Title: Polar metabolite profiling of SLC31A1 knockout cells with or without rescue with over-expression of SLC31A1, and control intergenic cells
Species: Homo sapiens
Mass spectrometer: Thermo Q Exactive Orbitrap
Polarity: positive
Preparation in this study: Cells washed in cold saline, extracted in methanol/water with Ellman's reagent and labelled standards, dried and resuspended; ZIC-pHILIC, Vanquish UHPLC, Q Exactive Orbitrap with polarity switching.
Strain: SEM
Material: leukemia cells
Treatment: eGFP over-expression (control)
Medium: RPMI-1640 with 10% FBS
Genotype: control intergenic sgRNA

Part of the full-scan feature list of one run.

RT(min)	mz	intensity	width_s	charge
4.17	168.113	4.4e6	13	-
4.17	194.104	4.2e6	21	-
4.17	208.119	3.7e6	21	-
4.30	155.093	7.6e6	21	1
4.30	309.065	3.9e6	17	1
4.30	156.077	3.8e6	17	-
4.32	112.087	3.6e7	51	-
4.32	255.043	2.0e7	8	1
4.32	154.097	8.0e6	22	-
4.32	179.093	6.1e6	22	-
4.32	193.108	5.4e6	22	-
4.32	181.108	5.2e6	22	-
4.32	241.064	4.3e6	6	-
4.32	170.092	4.3e6	19	-
4.32	166.097	4.2e6	22	-
4.32	197.103	3.4e6	19	-
4.38	481.048	3.7e7	30	1
4.38	336.023	9.5e6	84	-
4.40	143.081	1.3e7	24	1
4.40	136.062	8.9e6	14	1
4.54	316.042	4.9e6	14	1
4.56	114.066	1.7e7	19	1
4.56	85.076	1.2e7	14	-
4.61	73.076	2.3e7	6	-
4.61	154.097	9.0e6	6	-
4.61	155.093	8.5e6	6	-
4.61	179.093	6.4e6	6	-
4.61	193.108	6.2e6	6	-
4.61	101.107	6.2e6	6	-
4.61	168.113	5.8e6	6	-
4.61	181.108	5.6e6	6	-
4.61	167.093	5.6e6	6	-
4.61	169.108	5.3e6	6	-
4.61	126.066	5.3e6	6	-
4.61	152.082	5.0e6	11	-
4.61	127.087	4.9e6	6	-
4.61	175.098	4.8e6	6	-
4.61	166.097	4.3e6	6	-
4.61	208.119	4.2e6	6	-
4.61	194.104	4.1e6	6	-
4.61	156.077	4.1e6	6	-
4.61	206.104	3.9e6	6	-
4.61	170.092	3.8e6	6	-
4.61	129.102	3.7e6	6	-
4.61	191.093	3.7e6	6	-
4.61	232.119	3.4e6	6	-
4.61	207.124	3.3e6	6	-
4.67	129.066	1.6e7	17	1
4.67	117.085	1.3e7	19	1
4.67	111.055	5.7e6	21	1
4.77	241.028	3.5e7	46	1
4.80	195.076	7.0e6	29	1
4.80	227.048	3.6e6	29	1
4.93	130.159	4.5e6	21	1
4.98	129.104	2.3e7	11	-
5.01	284.070	4.9e7	38	1
5.01	309.065	7.3e6	10	1
5.04	255.043	5.1e7	8	-
5.04	73.076	2.2e7	6	-
5.04	97.076	1.7e7	6	-
5.04	85.076	1.6e7	6	-
5.04	140.082	9.2e6	10	-
5.04	241.064	7.7e6	19	1
5.04	791.968	5.5e6	8	1
5.04	74.096	4.0e6	6	-
5.04	225.069	3.3e6	10	-
5.06	166.086	4.6e7	22	1
5.06	120.081	3.8e7	22	1
5.06	175.110	3.9e6	22	-
5.09	176.113	5.0e7	22	-
5.09	364.990	6.1e6	10	-
5.17	158.117	1.8e7	16	1
5.17	129.066	9.2e6	40	1
5.25	791.968	4.9e6	6	1
5.30	220.118	9.2e6	92	1
5.38	173.092	5.0e6	19	1
5.49	111.055	1.6e7	24	1
5.49	337.031	5.2e6	70	1
5.51	414.006	4.5e7	46	1
5.54	256.047	3.9e6	13	1
5.57	353.117	6.6e6	10	1
5.59	241.064	5.0e6	10	-
5.59	127.050	3.4e6	10	-
5.65	132.102	8.1e7	38	1
5.65	111.092	3.0e7	25	-
5.65	139.119	2.9e7	38	-
5.65	86.096	2.6e7	38	-
5.65	85.076	1.6e7	11	-
5.65	418.961	4.5e6	25	1
5.75	128.118	1.1e7	30	-
5.75	271.038	4.1e6	19	1
5.75	192.087	3.8e6	17	-
5.78	204.123	1.4e7	21	1
5.80	124.087	3.5e7	19	1
5.91	103.087	1.7e7	44	1
5.91	128.082	5.5e6	68	-
5.91	142.097	4.6e6	68	-
5.94	98.071	2.4e7	56	1
5.94	73.076	1.8e7	22	-
5.94	117.066	4.1e6	21	-
5.94	129.102	3.5e6	22	-
5.94	205.108	3.5e6	10	-
5.94	165.077	3.5e6	27	-
5.96	112.087	3.8e7	54	1
5.96	101.071	1.9e7	21	1
5.96	122.071	1.7e7	68	1
5.96	137.082	1.7e7	21	1
5.96	110.071	1.6e7	38	1
5.96	151.098	1.5e7	70	1
5.96	97.076	1.5e7	21	1
5.96	140.082	1.4e7	27	1
5.96	136.087	1.2e7	27	-
5.96	154.097	1.1e7	21	1
5.96	163.098	8.9e6	40	1
5.96	125.082	8.1e6	68	1
5.96	138.102	7.9e6	38	1
5.96	155.093	7.9e6	21	-
5.96	149.082	7.7e6	21	1
5.96	179.093	7.4e6	21	1
5.96	139.098	7.1e6	21	-
5.96	193.108	6.7e6	10	-
5.96	113.071	6.6e6	29	-
5.96	165.113	6.4e6	52	1
5.96	152.082	6.2e6	21	-
5.96	169.108	6.0e6	21	-
5.96	150.103	6.0e6	29	-
5.96	167.093	6.0e6	21	-
5.96	115.087	6.0e6	30	-
5.96	181.108	5.9e6	21	-
5.96	125.071	5.9e6	70	-
5.96	168.113	5.8e6	10	-
5.96	166.097	5.7e6	24	-
5.96	127.087	5.5e6	21	-
5.96	126.066	5.4e6	27	-
5.96	170.092	5.4e6	10	-
5.96	220.119	5.3e6	8	-
5.96	178.109	5.1e6	56	-
5.96	138.066	5.0e6	27	-
5.96	175.098	4.8e6	21	-
5.96	194.104	4.7e6	8	-
5.96	156.077	4.7e6	19	-
5.96	177.113	4.6e6	21	-
5.96	190.109	4.6e6	57	1
5.96	148.087	4.4e6	21	-
5.96	131.081	4.2e6	27	-
5.96	123.066	4.2e6	30	-
5.96	208.119	4.0e6	21	-
5.96	99.055	4.0e6	67	-
5.96	191.093	3.9e6	8	-
5.96	206.104	3.9e6	19	-
5.96	197.103	3.9e6	19	-
5.96	164.082	3.7e6	10	-
5.96	202.109	3.7e6	10	-
5.96	209.103	3.5e6	10	-
5.96	195.124	3.5e6	19	-
5.96	217.119	3.5e6	40	-
5.96	207.124	3.4e6	21	-
5.96	164.093	3.4e6	62	-
5.96	176.093	3.4e6	40	-
6.07	118.086	3.3e8	19	1
6.07	85.076	3.5e7	21	-
6.07	126.102	1.8e7	68	1
6.07	153.113	9.9e6	54	-
6.07	92.110	9.9e6	40	-
6.07	99.092	3.4e6	51	-
6.09	87.092	1.7e7	43	1
6.09	130.097	5.3e6	60	-
6.09	109.076	3.8e6	40	-
6.09	192.124	3.7e6	68	-
6.09	167.129	3.5e6	40	-
6.15	150.058	5.1e6	6	-
6.20	155.054	3.9e6	13	-
6.20	133.072	3.7e6	16	-
6.28	159.076	5.0e7	33	1
6.28	188.070	1.2e7	19	1
6.28	205.097	8.3e6	19	1
6.28	133.032	5.2e6	22	1
6.39	156.072	2.0e7	24	-
6.39	150.058	1.8e7	16	1
6.39	138.048	7.0e6	24	-
6.41	120.065	3.8e6	35	-
6.49	90.091	7.2e6	13	1
6.52	112.087	2.6e7	22	-
6.52	143.081	3.4e6	29	-
6.55	90.055	2.1e7	29	1
6.57	102.055	5.7e6	33	-
6.57	123.055	4.9e6	21	1
6.60	141.066	4.3e7	16	1
6.65	74.096	8.9e6	27	1
6.65	73.065	5.7e6	16	1
7.02	436.143	6.2e6	8	1
7.05	143.045	2.5e7	8	1
7.05	127.050	2.1e7	8	1
7.05	125.034	1.9e7	8	1
7.05	166.061	1.0e7	8	-
7.05	139.050	9.3e6	8	-
7.05	109.040	7.3e6	8	1
7.05	171.076	6.2e6	6	-
7.05	230.186	4.4e6	21	1
7.05	130.050	3.8e6	8	-
